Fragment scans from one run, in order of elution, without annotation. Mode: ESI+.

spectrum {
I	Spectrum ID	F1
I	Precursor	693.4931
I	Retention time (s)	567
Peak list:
693.488,100
691.497,8
690.499,8
527.385,8
448.825,6
309.272,7
281.243,7
270.229,6
269.721,8
255.231,8
241.190,6
233.172,8
231.195,13
204.153,6
201.108,6
173.150,14
129.092,6
115.109,10
}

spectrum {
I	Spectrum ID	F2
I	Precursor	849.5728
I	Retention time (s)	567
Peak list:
849.569,100
847.623,6
847.558,10
846.558,8
723.431,6
577.369,13
510.322,7
341.272,5
298.134,6
283.260,38
277.154,5
257.207,5
241.120,6
221.112,5
177.089,8
167.103,5
151.109,5
141.111,5
}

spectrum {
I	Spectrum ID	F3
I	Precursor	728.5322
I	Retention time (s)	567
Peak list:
725.588,33
708.575,30
595.419,19
540.364,36
539.355,100
409.221,44
353.158,57
337.104,20
297.097,24
279.084,34
262.256,20
251.087,40
235.098,29
233.080,29
207.098,39
205.085,20
193.081,17
189.089,26
}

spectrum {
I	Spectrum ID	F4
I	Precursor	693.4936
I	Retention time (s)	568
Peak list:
693.488,100
691.521,9
685.518,6
685.007,9
405.319,6
365.139,7
310.231,7
289.239,9
272.193,8
255.231,9
252.188,6
233.171,8
231.193,13
214.154,6
203.163,7
173.152,19
115.113,7
101.060,7
}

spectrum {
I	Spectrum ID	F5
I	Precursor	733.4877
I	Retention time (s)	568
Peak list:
733.485,100
731.531,12
730.521,15
562.343,6
541.373,6
467.286,7
297.094,9
279.083,9
261.077,6
255.229,13
239.089,6
235.093,9
233.077,9
207.097,14
189.091,9
187.074,6
173.155,7
159.081,6
}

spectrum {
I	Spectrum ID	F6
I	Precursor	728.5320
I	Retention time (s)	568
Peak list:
666.527,40
651.481,39
596.414,26
595.418,27
540.357,50
539.357,73
409.223,68
354.161,28
353.158,100
297.096,38
279.082,76
261.072,30
235.094,36
233.079,30
215.067,28
207.101,32
189.089,31
187.072,31
}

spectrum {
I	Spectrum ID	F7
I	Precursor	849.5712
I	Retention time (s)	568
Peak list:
849.570,100
847.543,5
845.615,3
724.428,4
723.431,6
578.379,3
577.371,5
511.310,3
509.312,3
341.261,2
328.740,2
284.270,3
283.261,8
270.152,2
215.128,2
215.073,2
177.093,3
101.058,2
}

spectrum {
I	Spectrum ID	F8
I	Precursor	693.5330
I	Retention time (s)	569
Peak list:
693.530,100
691.498,9
691.018,4
688.004,4
687.484,4
686.018,5
685.517,8
685.011,9
371.239,5
355.282,5
330.234,5
309.272,7
255.229,13
231.194,12
191.182,4
173.152,13
117.090,7
115.109,7
}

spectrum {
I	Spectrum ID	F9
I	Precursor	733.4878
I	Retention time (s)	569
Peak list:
733.487,100
731.535,10
730.524,10
561.344,7
449.211,9
309.277,9
279.082,11
261.075,7
255.229,14
237.077,7
235.096,9
233.079,11
215.067,9
207.096,10
206.089,6
205.087,9
189.088,11
187.073,7
}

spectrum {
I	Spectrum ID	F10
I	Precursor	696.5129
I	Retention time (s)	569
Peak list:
696.512,59
694.534,39
694.031,63
693.601,5
693.527,100
686.028,8
685.510,10
685.016,9
299.241,6
298.737,6
291.206,6
255.241,5
233.178,6
231.190,7
199.149,5
173.151,9
117.088,13
115.111,7
}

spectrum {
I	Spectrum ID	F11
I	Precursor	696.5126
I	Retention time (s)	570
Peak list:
696.512,92
694.602,3
694.536,33
694.033,100
693.532,94
688.004,4
687.490,5
686.021,3
685.523,13
685.018,10
309.279,4
272.198,3
269.719,6
243.180,3
231.193,4
173.152,15
117.090,4
115.111,5
}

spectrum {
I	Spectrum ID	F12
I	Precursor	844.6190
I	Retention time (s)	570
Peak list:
844.615,100
842.576,19
840.676,19
828.585,61
827.586,59
723.430,39
701.450,38
556.392,24
555.384,49
509.314,42
342.267,28
341.267,83
329.148,18
215.127,49
201.116,19
129.052,39
111.043,41
101.059,43
}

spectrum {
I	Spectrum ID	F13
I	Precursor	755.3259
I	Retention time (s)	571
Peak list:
755.324,100
753.611,13
752.608,8
735.344,14
734.350,15
651.482,7
546.355,8
523.502,6
435.248,6
427.232,7
412.359,8
365.135,17
331.236,6
313.093,6
309.279,6
195.056,6
147.115,7
119.087,6
}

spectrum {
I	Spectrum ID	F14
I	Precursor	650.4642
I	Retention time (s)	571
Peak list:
650.464,15
648.576,2
648.479,3
647.449,3
634.443,2
633.432,5
512.400,4
511.399,10
378.197,4
377.194,19
338.106,2
337.104,7
312.297,16
311.293,68
178.094,12
177.090,100
123.044,5
105.033,18
}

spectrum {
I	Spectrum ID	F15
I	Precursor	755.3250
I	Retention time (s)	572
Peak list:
755.323,100
753.603,9
753.555,11
752.620,12
752.568,14
736.347,8
734.339,18
718.554,9
712.534,9
484.304,10
379.244,8
365.143,12
349.255,9
279.207,8
261.073,9
224.096,8
203.160,8
197.088,8
}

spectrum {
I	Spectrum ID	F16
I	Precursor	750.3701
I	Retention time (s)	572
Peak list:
748.656,20
748.580,14
748.513,19
747.651,15
747.556,25
735.340,15
734.341,47
733.341,100
483.301,16
360.268,13
315.114,14
309.279,34
307.262,16
303.115,16
289.099,17
252.044,21
251.045,15
181.042,12
}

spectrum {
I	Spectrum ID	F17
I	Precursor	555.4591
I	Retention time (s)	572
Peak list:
555.457,100
553.443,24
553.343,17
541.393,6
537.445,8
535.378,6
439.260,6
410.415,7
406.261,6
307.917,6
297.235,9
225.148,7
171.207,6
153.092,7
146.123,6
141.068,7
121.101,7
109.103,8
}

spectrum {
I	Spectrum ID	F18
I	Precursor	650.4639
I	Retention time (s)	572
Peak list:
650.466,34
648.449,7
511.393,22
378.203,9
377.195,28
338.104,7
337.104,27
312.294,15
311.294,93
295.189,20
277.176,6
255.231,8
183.103,6
178.094,11
177.090,100
123.046,9
106.034,7
105.032,13
}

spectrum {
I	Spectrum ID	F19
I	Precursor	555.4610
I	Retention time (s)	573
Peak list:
555.456,100
553.434,20
553.339,16
467.372,7
385.249,7
373.205,7
356.076,7
282.164,7
253.172,9
249.178,7
239.231,7
227.127,7
225.148,11
209.135,7
175.010,6
161.098,7
101.058,9
99.046,7
}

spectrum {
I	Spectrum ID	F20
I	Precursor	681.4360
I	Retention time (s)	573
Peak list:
681.431,100
679.528,5
678.517,5
371.102,5
366.138,18
365.135,48
339.315,7
338.310,5
338.106,16
337.103,34
291.213,4
231.193,9
214.156,5
178.092,8
177.090,8
173.152,5
115.112,4
105.031,4
}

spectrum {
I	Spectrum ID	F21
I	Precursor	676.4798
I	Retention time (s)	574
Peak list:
676.484,23
659.448,15
537.414,19
377.194,42
366.140,10
365.135,56
338.311,26
338.104,10
337.308,92
337.101,36
309.275,9
307.257,7
284.264,8
283.261,22
178.094,13
177.089,100
123.043,11
105.032,32
}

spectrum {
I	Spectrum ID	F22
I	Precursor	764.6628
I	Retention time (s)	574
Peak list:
764.658,100
762.649,12
747.607,10
683.445,6
681.442,21
513.344,6
505.290,7
307.258,15
285.272,9
284.265,31
283.260,86
271.271,9
219.064,8
177.090,7
175.128,9
141.111,12
133.085,6
117.093,9
}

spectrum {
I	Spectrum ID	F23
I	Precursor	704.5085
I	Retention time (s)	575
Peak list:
702.622,16
702.507,5
701.508,6
371.241,4
367.153,6
366.136,27
365.133,100
347.277,5
343.148,5
311.290,5
310.278,7
309.275,30
297.173,6
283.262,8
243.167,4
233.170,5
227.201,5
133.098,5
}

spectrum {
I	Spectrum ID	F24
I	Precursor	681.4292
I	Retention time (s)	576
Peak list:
681.434,69
679.531,9
678.571,8
663.448,7
649.545,7
405.324,7
366.136,22
365.134,100
338.316,6
338.109,13
337.101,37
319.203,5
233.176,7
231.190,7
214.161,9
177.089,9
141.113,7
105.034,8
}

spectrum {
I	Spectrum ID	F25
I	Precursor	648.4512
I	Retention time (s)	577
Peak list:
648.449,100
646.497,11
646.465,13
645.476,11
535.329,6
456.343,19
455.328,6
424.199,6
377.227,6
338.104,7
337.104,32
255.232,13
214.073,8
213.074,9
191.160,6
168.071,9
167.070,9
139.077,12
}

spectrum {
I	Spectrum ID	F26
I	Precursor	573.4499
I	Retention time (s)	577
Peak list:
573.444,100
571.438,11
537.514,9
528.984,7
411.364,11
391.199,9
378.195,9
366.141,7
299.240,7
295.220,8
284.259,11
283.257,17
265.072,7
262.157,7
251.040,7
233.913,9
201.102,7
135.111,7
}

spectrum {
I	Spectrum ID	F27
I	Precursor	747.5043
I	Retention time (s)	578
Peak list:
747.502,100
745.543,10
744.632,4
744.536,10
463.226,6
381.226,4
311.286,4
309.278,12
271.107,6
270.106,9
251.087,16
223.094,4
207.092,6
206.092,5
205.084,25
187.077,6
177.090,4
105.069,4
}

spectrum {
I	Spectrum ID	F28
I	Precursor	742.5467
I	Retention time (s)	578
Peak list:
666.503,15
665.503,12
553.371,27
493.351,23
441.244,12
381.227,50
311.119,10
270.105,14
269.100,100
251.091,65
233.080,25
223.096,17
206.088,14
205.085,80
187.075,22
177.091,20
161.094,11
159.079,17
}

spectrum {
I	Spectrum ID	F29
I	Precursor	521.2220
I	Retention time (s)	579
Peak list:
519.455,34
519.355,21
507.438,21
484.399,23
477.298,46
383.254,23
327.206,23
310.277,21
281.130,21
267.196,22
239.139,86
236.239,24
220.150,22
177.091,39
174.127,23
141.160,44
119.084,22
98.982,100
}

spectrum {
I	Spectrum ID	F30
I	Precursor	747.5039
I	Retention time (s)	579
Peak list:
747.502,100
745.540,15
744.536,21
463.220,5
431.065,5
382.225,5
312.139,5
309.278,11
270.103,5
269.103,7
253.103,6
252.094,7
251.090,19
233.084,5
205.085,18
177.090,5
161.057,5
159.080,7
}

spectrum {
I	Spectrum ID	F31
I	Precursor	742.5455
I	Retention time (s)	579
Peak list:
739.601,16
553.371,57
493.344,18
441.252,24
381.224,47
311.113,17
309.277,16
308.145,20
270.104,31
269.100,75
252.095,17
251.090,100
233.079,19
223.093,23
206.093,14
205.085,96
187.075,18
161.065,19
}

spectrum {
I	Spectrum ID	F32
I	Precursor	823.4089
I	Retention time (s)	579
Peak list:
823.407,100
821.526,25
820.574,14
802.421,24
761.631,14
748.567,18
574.366,17
573.376,18
464.299,23
366.134,14
350.160,15
341.267,28
306.163,14
273.030,25
270.142,17
260.162,20
242.150,32
173.151,15
}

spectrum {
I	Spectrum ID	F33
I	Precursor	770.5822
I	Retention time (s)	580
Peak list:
768.646,29
768.606,77
767.597,63
766.658,54
624.412,37
623.417,42
511.282,30
381.150,67
325.089,100
307.078,33
261.071,35
251.089,72
243.062,34
219.062,35
210.078,38
205.085,30
187.074,50
173.147,28
}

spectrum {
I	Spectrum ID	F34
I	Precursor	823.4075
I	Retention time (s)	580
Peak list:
823.404,100
802.417,18
801.421,12
762.606,21
636.446,12
573.361,15
464.295,13
462.288,16
412.195,12
392.173,13
365.125,14
353.176,13
273.025,21
260.163,13
255.228,16
251.043,12
242.154,16
231.145,14
}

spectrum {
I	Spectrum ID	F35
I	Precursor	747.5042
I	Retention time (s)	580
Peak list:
747.501,100
745.541,23
744.537,43
743.527,7
403.207,8
311.288,7
309.275,22
269.102,8
251.089,23
244.130,7
233.079,14
223.091,8
216.138,10
205.083,29
188.079,7
187.074,16
178.175,7
133.098,11
}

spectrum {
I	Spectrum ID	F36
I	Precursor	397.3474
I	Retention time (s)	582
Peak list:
397.346,100
395.366,9
377.321,6
353.777,6
299.155,9
298.264,6
243.174,6
196.117,6
195.116,9
187.141,6
185.128,7
177.089,8
175.956,7
161.126,6
158.970,7
143.086,6
115.053,6
107.980,6
}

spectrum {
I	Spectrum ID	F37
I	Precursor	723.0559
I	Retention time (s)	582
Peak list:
723.052,100
721.319,59
720.634,49
720.552,11
719.546,9
714.539,11
381.112,9
365.136,7
285.266,8
284.267,19
283.261,67
251.150,10
251.097,8
250.143,8
187.068,7
173.152,7
117.089,10
115.110,11
}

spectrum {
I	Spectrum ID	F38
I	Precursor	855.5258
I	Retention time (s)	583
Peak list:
855.523,100
853.708,2
853.579,4
852.666,2
852.570,8
851.575,11
733.479,2
599.283,3
545.237,5
399.173,4
378.202,3
377.195,2
313.301,2
312.296,3
311.293,11
283.264,2
177.092,9
105.032,7
}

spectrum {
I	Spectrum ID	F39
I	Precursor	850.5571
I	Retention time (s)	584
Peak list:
848.568,10
846.616,15
725.431,11
724.427,12
723.427,18
577.367,16
512.397,13
511.398,20
510.312,11
509.306,31
378.197,13
377.198,26
313.298,9
312.297,19
311.293,100
177.091,95
111.045,12
105.032,31
}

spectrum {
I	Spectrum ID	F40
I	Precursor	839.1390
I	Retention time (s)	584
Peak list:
839.137,100
837.636,17
836.715,28
836.554,15
836.261,13
835.718,23
542.121,15
541.116,31
341.267,41
310.276,19
309.277,42
291.078,14
233.176,14
227.200,33
173.152,39
117.090,29
116.080,14
115.111,19
}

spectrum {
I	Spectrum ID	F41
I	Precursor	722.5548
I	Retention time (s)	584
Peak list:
722.552,100
720.633,15
720.206,3
719.591,4
715.549,3
715.050,4
714.542,3
714.040,7
381.110,3
337.102,2
309.273,3
284.264,5
283.261,24
251.089,3
175.130,3
173.152,8
117.090,3
115.111,11
}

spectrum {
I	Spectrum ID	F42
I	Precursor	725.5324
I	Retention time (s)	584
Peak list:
725.533,95
723.556,56
723.330,5
723.054,74
722.552,100
722.321,18
721.316,5
715.042,7
714.538,10
714.036,4
381.111,4
337.101,7
251.091,5
175.132,6
174.155,4
173.152,13
117.090,8
115.110,14
}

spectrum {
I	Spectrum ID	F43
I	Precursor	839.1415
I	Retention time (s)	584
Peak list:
839.135,100
837.631,16
836.709,10
703.262,8
541.116,26
341.265,13
337.100,7
311.291,8
310.280,13
291.080,9
269.244,11
233.176,7
231.195,13
227.198,7
175.127,10
173.153,10
115.109,13
115.075,7
}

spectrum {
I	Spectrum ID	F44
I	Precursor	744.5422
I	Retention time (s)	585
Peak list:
744.538,100
742.535,12
666.495,10
554.378,13
553.373,21
460.267,8
382.231,11
381.224,33
312.114,8
311.108,22
309.274,9
269.101,33
252.092,10
251.091,68
233.079,11
205.083,32
189.092,11
187.073,15
}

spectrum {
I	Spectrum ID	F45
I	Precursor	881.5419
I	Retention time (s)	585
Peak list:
881.540,100
879.736,5
879.681,5
879.573,5
878.722,11
877.590,5
869.508,3
759.502,3
545.238,5
505.345,3
346.163,4
338.308,5
337.307,6
309.277,5
269.250,3
178.089,4
177.089,9
105.034,3
}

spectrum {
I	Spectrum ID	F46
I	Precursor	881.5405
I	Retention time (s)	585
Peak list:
881.538,100
879.734,6
879.590,5
878.731,5
878.584,5
877.584,5
869.514,3
759.506,3
545.237,10
505.349,3
378.201,3
377.196,3
365.129,3
345.131,4
338.310,6
337.308,6
177.089,7
105.032,5
}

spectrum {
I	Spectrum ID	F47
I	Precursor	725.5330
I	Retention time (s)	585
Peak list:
725.531,94
723.556,44
723.054,96
722.635,4
722.551,100
722.323,15
721.313,6
717.520,4
714.538,5
714.041,9
337.107,4
283.260,5
233.174,9
175.133,5
174.156,5
173.152,15
117.089,10
115.111,15
}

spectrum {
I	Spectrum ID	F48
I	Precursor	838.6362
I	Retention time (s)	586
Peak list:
838.633,100
836.714,14
836.561,8
835.702,18
835.552,8
541.117,33
364.174,16
347.167,8
346.163,41
328.151,14
312.290,8
310.280,13
309.279,26
291.078,26
227.197,11
173.153,18
117.090,10
115.111,11
}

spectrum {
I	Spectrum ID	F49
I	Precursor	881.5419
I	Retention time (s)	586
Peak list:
881.538,100
879.588,2
878.729,3
878.584,3
877.589,3
599.285,2
546.242,2
545.239,3
448.236,2
423.208,3
377.192,3
345.131,2
338.312,3
337.314,4
337.105,2
309.276,2
177.090,13
105.032,6
}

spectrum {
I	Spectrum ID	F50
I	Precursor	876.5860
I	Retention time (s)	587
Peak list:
876.584,100
859.549,16
665.463,12
578.302,12
577.288,19
545.236,13
537.413,24
377.193,45
338.312,13
337.307,94
310.283,12
309.282,26
247.236,13
201.112,12
183.101,15
177.090,97
111.042,18
105.032,16
}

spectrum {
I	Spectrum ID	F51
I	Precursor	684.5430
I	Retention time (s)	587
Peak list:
684.540,100
682.568,26
681.563,46
468.334,15
467.336,51
402.229,16
401.230,15
380.250,15
367.140,14
366.143,19
365.132,18
323.284,19
310.281,24
309.277,91
296.235,14
295.187,14
243.176,18
225.074,39
}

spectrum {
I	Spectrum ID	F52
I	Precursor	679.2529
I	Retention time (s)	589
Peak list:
677.437,21
676.603,10
676.524,6
675.528,5
439.198,5
380.253,3
379.242,4
367.134,6
366.139,28
365.134,100
338.110,10
337.102,42
295.189,3
283.259,8
253.069,3
243.171,3
159.111,3
141.112,3
}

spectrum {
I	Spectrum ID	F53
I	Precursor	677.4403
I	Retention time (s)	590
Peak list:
677.437,40
675.509,6
674.460,4
505.389,3
409.920,3
367.147,5
366.137,22
365.135,100
345.237,3
338.107,7
337.103,38
335.174,5
307.261,4
297.163,3
283.263,22
231.196,3
226.944,4
105.032,2
}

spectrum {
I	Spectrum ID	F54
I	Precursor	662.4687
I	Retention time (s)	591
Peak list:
662.468,100
659.511,8
377.196,5
365.134,19
337.106,5
269.713,5
255.228,6
233.172,6
225.075,9
207.066,9
189.050,6
179.071,6
173.153,4
163.074,5
162.062,4
161.058,14
141.104,4
133.062,11
}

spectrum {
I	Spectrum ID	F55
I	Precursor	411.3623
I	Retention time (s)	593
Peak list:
411.361,100
409.385,5
389.271,6
274.173,7
273.169,18
273.034,6
269.059,5
252.046,10
251.046,5
201.110,5
177.093,11
175.142,5
128.060,5
117.070,6
107.084,10
105.029,5
94.067,5
91.052,7
}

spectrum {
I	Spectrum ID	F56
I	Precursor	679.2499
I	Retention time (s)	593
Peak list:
677.552,3
677.437,18
676.597,4
676.510,4
593.828,3
400.292,3
367.144,5
366.136,23
365.135,100
349.255,3
338.110,15
337.103,55
321.242,3
284.262,4
283.262,7
186.114,3
117.068,3
107.082,3
}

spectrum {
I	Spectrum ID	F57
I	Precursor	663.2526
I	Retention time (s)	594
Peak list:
661.464,92
513.389,8
366.139,20
365.134,100
363.718,10
345.206,9
337.100,24
276.929,8
252.883,9
229.103,10
225.075,8
189.056,9
173.152,8
151.076,9
133.089,8
133.061,9
115.110,8
109.101,9
}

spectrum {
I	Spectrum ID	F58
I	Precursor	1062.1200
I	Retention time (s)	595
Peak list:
1037.935,5
1015.593,4
952.087,4
943.121,5
937.604,4
556.945,4
395.102,5
379.902,5
362.884,5
349.802,4
234.881,6
209.860,4
196.076,4
153.068,4
142.113,16
141.113,100
112.086,23
98.067,4
}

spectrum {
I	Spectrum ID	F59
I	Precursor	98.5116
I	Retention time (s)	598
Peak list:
90.008,100
89.010,35
}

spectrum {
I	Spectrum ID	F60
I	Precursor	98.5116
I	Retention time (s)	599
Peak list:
90.006,100
}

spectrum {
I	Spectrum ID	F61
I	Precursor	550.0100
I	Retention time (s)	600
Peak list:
539.497,23
539.000,30
538.500,100
537.500,9
537.004,17
529.497,17
527.992,9
527.491,33
526.993,77
526.498,12
525.994,27
517.986,17
509.486,8
508.978,14
256.968,7
133.968,19
115.960,29
113.962,10
}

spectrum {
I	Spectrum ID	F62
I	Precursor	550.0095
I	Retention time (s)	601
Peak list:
550.010,12
540.498,14
539.498,20
539.001,27
538.499,100
537.509,18
529.988,13
529.487,12
528.485,11
527.494,36
526.992,79
526.496,10
525.999,11
518.476,11
508.977,17
337.103,15
133.969,18
115.960,24
}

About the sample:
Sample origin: Homo sapiens
Mass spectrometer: maXis
Preparation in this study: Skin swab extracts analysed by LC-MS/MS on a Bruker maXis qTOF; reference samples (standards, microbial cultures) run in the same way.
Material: skin swab
Data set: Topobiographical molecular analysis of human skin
